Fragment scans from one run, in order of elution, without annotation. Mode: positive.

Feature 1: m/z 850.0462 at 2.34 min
# top
807.999
# high
850.052
# mid
129.101	236.958	357.954	543.954	563.970	675.989	808.995	835.764
# low
124.060	343.044	381.982	409.991	460.795	684.565	807.893	847.498

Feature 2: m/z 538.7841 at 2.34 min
# top
538.782
# high
129.100	498.492	507.503
# mid
84.079	86.095	95.018	104.051	147.111	226.120	234.146	244.131	260.202	395.485	443.027	522.745	535.510	536.307

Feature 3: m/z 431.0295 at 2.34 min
# top
129.103
# high
84.082	86.095	120.080	130.052	216.132	427.432
# mid
90.053	181.056	190.040	199.109	225.171	258.148	264.993	267.020	328.103	332.136	372.159

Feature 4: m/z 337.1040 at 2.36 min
# top
337.103
# high
129.104
# mid
138.089	147.120	149.016	153.129	179.050	191.077	208.096	214.070	215.059	264.999	265.037	270.925	297.323	310.888	313.846	321.194

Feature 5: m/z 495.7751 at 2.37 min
# top
495.776
# mid
88.036	146.066	173.131	301.164	337.137	409.253	429.027	431.980	448.007	459.265	462.470	468.225	472.876	487.191	489.533	492.912	493.194

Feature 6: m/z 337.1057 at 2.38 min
# top
337.103
# mid
86.094	102.052	142.059	149.131	179.052	181.102	202.085	233.978	257.261	262.956	278.894	291.114	291.966	307.798	320.097	327.113
# low
237.961

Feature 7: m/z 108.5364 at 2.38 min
# top
98.512
# high
96.010
# mid
87.585	90.945	105.516

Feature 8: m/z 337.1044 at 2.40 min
# top
337.104
# mid
86.077	88.040	117.092	132.008	186.077	207.009	215.182	219.074	229.921	283.174	291.024	294.069	295.115	313.008	314.897	324.674	332.847

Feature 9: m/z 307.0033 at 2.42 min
# top
307.005
# mid
83.078	115.039	197.030	208.128	210.951	238.999	241.074	263.850	267.072	287.224	289.274	292.177	304.929
# low
160.087

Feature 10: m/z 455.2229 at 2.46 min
# top
120.081
# high
408.702
# mid
84.083	121.085	129.100	136.075	223.106	226.085	237.132	244.095	245.078	282.127	287.155	315.127	316.137	384.145	402.894	420.270

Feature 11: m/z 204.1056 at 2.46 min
# top
204.108
# high
158.100	187.077
# mid
76.026	100.111	115.052	121.016	151.019	162.978	176.019
# low
150.969

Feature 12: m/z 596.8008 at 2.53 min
# top
596.799
# high
452.759
# mid
120.078	175.119	190.106	285.962	297.058	300.150	364.181	496.247	524.517	528.020	547.173	574.289	577.332	585.600	587.808	594.184

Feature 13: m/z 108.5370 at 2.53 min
# top
86.009	87.007	99.013
# high
82.016	95.011	105.015

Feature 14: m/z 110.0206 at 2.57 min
# top
87.005	99.013
# high
96.010
# mid
96.098	106.012

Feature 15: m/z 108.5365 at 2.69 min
# top
87.006	105.015	105.030
# high
90.905

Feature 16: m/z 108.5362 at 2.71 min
# top
87.005	90.950
# high
96.009

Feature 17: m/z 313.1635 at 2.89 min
# top
313.161
# high
311.255
# mid
135.009	138.983	141.163	149.027	149.060	151.986	166.921	183.024	184.990	223.012	239.053	248.175	255.176	266.910	266.982	310.014

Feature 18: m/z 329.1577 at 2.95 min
# top
329.158
# mid
149.060	237.227	247.084
# low
144.034	185.062	195.131	204.902	207.053	239.039	242.088	245.086	256.946	257.011	265.002	270.976	295.992	327.064

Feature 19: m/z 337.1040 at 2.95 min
# top
337.104
# mid
134.102	160.118	164.074	177.090	237.225	239.973	261.026	270.996	282.915	285.092	294.897	295.009	295.204	299.180	309.105	311.937	316.826

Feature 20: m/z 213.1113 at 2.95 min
# top
213.109
# high
84.960	125.986
# mid
88.952	149.941	156.049	169.909	172.959	191.041

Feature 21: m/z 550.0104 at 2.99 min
# top
526.507	526.992
# high
129.099	149.014	354.162	527.058	527.492
# mid
127.088	187.076	231.063	252.114	395.484	467.233	526.741	527.629	527.985	542.536	547.031

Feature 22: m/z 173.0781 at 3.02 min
# top
173.078
# high
132.001	150.015
# mid
80.991	83.020	111.048	126.922	131.951	149.935	149.976	156.137	170.088
# low
122.018

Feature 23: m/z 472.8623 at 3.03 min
# top
84.080	129.104	469.054	469.262	469.457	472.862
# high
84.044	181.101	199.069	205.132	242.186	325.155	348.839	355.162	430.061	442.941	460.455
# mid
469.876

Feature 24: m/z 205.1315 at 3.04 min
# top
205.128
# mid
178.119	178.992	191.061
# low
136.985	179.118	193.067	200.902

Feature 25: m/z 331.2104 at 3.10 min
# top
331.212
# high
149.061
# mid
130.066	133.088	149.022	160.990	167.027	180.039	184.078	204.005	215.092	227.155	230.986	244.098	277.043	293.143	314.141	329.197

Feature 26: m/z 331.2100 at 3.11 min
# top
331.211
# mid
93.056	149.059	150.063	155.059	164.926	166.865	235.056	261.976	286.982	289.203	293.090	315.210	329.179	329.199
# low
105.032	258.956	296.872

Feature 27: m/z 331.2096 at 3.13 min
# top
331.208
# high
149.059
# mid
175.149	179.028	188.014	192.973	200.106	223.031	235.070	237.033	239.966	256.984	266.895	267.022	284.108	315.657	317.042	329.202

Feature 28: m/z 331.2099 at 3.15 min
# top
331.207
# high
149.059
# mid
121.030	132.961	152.999	200.944	211.985	218.095	221.137	238.923	263.060	280.238	291.218	293.016	296.005	305.877	329.192	329.222

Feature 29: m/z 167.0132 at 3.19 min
# top
84.960
# high
125.988	143.994	162.008
# mid
120.974	128.017	131.069	145.000	147.953	149.079	162.074

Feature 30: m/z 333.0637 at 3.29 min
# top
333.065
# high
149.058
# mid
331.204
# low
89.063	132.078	169.882	197.010	208.017	211.012	231.955	234.011	240.052	246.989	271.165	291.046	292.902	305.112	319.382

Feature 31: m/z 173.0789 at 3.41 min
# top
173.077
# high
150.013
# mid
122.016	127.077	131.933	132.000	133.009	149.931	154.968	167.950

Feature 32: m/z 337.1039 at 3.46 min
# top
337.103
# mid
86.096	132.966	145.106	165.089	165.189	182.045	193.993	237.028	247.031	247.995	269.122	270.006	283.026	290.131	314.210	322.052	327.023

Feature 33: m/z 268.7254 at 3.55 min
# top
242.212
# high
233.196	251.218
# mid
129.065	137.047	147.120	149.102	157.137	179.142	192.162	199.156	234.187	237.089	238.145	241.211	246.978	253.233	267.183

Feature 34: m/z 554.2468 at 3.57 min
# top
554.246
# high
536.242
# mid
518.229	537.243
# low
285.024	292.054	335.666	356.953	464.177	480.283	484.184	500.213	524.232	524.619	536.190	537.213	538.227	539.289

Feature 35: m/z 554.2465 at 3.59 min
# top
554.247
# mid
86.097	164.078	184.903	321.928	364.031	373.075	461.558	465.053	489.771	500.220	518.224	525.838	526.967	536.239	538.234	538.284	543.495

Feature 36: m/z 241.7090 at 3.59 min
# top
112.116	166.083	187.153	192.160	233.195
# high
81.071	105.069	146.165	157.105	171.148	175.160	183.118	186.159	197.027	199.162	200.898	209.151	215.017

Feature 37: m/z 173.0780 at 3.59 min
# top
150.016	173.080
# mid
84.962	88.040	90.904	121.997	130.042	132.004	135.001	149.946	150.905	156.978	167.951

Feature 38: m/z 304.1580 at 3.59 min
# top
304.158
# mid
81.068	89.059	99.025	135.120	136.080	138.102	155.110	161.136	195.086	209.949	212.109	223.090	224.235	240.863	257.013	258.076	282.027

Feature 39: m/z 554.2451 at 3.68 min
# top
554.250
# high
536.239	537.236
# mid
86.093	120.080	254.994	283.049	284.045	332.908	372.104	417.975	441.922	448.491	456.130	500.209	526.509	534.326	538.242

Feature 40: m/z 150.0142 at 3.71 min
# top
150.015
# high
132.005
# mid
102.018	122.015	128.022	131.932	133.083	140.947	146.028

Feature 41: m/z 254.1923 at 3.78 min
# top
254.191
# high
224.145
# mid
225.143
# low
112.030	131.074	148.109	149.013	153.092	188.973	196.107	201.006	208.115	208.894	209.113	210.138	223.135	226.155	226.948

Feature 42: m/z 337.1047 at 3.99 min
# top
337.104
# mid
134.924	177.006	192.982	198.001	199.143	203.990	232.918	247.130	264.029	291.205	292.992	293.188	295.063	309.987	317.208	333.136	335.227

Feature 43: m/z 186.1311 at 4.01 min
# top
163.114
# high
186.133
# mid
98.990	113.964	117.071	125.061	127.095	145.109	146.106	147.994	161.102	163.026	164.059	165.007	181.012	181.128	181.910	181.952

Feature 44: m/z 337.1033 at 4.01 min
# top
337.106
# mid
79.053	105.916	115.032	151.096	167.049	175.153	189.162	225.059	229.119	256.001	263.985	285.095	291.961	297.235	299.206	326.068	331.218

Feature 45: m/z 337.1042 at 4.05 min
# top
337.106
# mid
123.939	133.035	157.009	162.045	185.956	186.087	197.195	222.939	251.042	253.192	263.236	274.139	275.236	299.198	314.032	318.151	331.247

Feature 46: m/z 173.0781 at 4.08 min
# top
131.929	132.002	149.940
# high
90.036	104.011	113.939	114.089	122.018	150.001	150.014	150.971	151.018	154.934	165.005
# mid
146.011	155.074	162.996

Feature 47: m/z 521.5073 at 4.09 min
# top
145.064	168.975	327.056	391.041	395.484	414.335	458.221	461.453	485.415	498.496	503.423	507.487
# high
149.009	341.970	347.755	417.928	460.505	518.342

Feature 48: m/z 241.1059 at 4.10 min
# top
241.105
# mid
94.072	177.016	180.144	186.992	206.960	217.014
# low
213.148

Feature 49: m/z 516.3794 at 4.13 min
# top
516.380
# mid
126.102	448.340	462.355	480.364	498.369
# low
211.149	394.311	412.321	417.969	430.330	431.325	432.343	449.338	478.261	481.357	499.374	513.946

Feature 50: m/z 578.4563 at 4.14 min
# top
578.455
# mid
126.950	160.050	164.980	181.102	186.093	215.145	320.955	410.034	479.485	489.004	502.221	506.751	517.968	542.423	560.425	575.518	576.043

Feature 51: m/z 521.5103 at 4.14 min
# top
518.402
# high
431.337	449.348	519.399
# mid
126.098	136.080	342.010	349.238	404.913	407.061	410.941	413.323	468.304	498.490	507.499	511.521	519.023	519.507

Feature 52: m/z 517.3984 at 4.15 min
# top
517.399
# mid
430.331	448.343
# low
159.118	187.147	211.152	226.167	319.242	337.249	394.316	412.324	413.330	431.332	449.347	480.276	498.289	498.366	498.487

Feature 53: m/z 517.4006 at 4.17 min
# top
517.401
# high
462.268	480.278
# mid
227.143	337.255	412.327	430.333	448.347	449.340	463.269	481.275	498.286
# low
126.022	183.117	213.167	319.243	431.330	499.300

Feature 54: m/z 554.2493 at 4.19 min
# top
554.246
# mid
500.221	518.230	536.238
# low
199.153	453.880	489.050	499.265	500.159	501.214	502.232	516.204	519.234	523.304	531.246	537.244	538.277	540.516

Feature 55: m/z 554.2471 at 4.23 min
# top
554.246
# high
500.212
# mid
518.229	519.223	536.238
# low
145.053	222.984	249.166	355.114	484.244	501.212	502.245	533.521	536.983	537.224	538.233	538.283	551.338

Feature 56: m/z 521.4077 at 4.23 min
# top
519.417	521.407
# high
464.269
# mid
199.148	208.063	227.144	311.239	337.251	408.326	430.332	482.272	498.478	501.410	503.392	507.495	519.346
# low
157.097	228.150

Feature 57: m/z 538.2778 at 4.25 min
# top
507.501	538.275
# high
148.006	413.273	498.496
# mid
186.989	199.064	281.180	321.943	345.669	404.492	409.757	414.277	468.133	498.858	502.260	519.026	520.276

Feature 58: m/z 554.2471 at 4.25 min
# top
554.245
# high
500.215	501.215	536.241
# mid
83.091	164.984	237.165	336.989	340.091	423.102	508.338	526.502	526.544	527.004	536.982	537.250	538.280	552.416

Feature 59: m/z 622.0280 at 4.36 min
# top
622.026
# mid
477.996	540.008
# low
125.995	185.983	245.926	267.942	290.006	329.961	331.952	352.940	367.454	393.967	413.987	427.076	524.765	558.021	620.305

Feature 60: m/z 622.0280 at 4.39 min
# top
622.029
# mid
245.938	540.014
# low
125.989	167.967	226.911	227.927	248.941	289.945	290.929	358.908	393.969	416.004	455.252	482.319	494.008	513.108	556.258

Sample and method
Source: Mus musculus
Mass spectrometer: Bruker impact HD (Q-TOF)
Preparation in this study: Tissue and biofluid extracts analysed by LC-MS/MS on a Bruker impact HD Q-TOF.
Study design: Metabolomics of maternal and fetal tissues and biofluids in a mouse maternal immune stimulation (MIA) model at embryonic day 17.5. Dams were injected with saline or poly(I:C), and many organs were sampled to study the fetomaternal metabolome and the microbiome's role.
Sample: time: embryonic day 17.5; material: maternal small intestine; treatment: saline (vehicle control)
Project: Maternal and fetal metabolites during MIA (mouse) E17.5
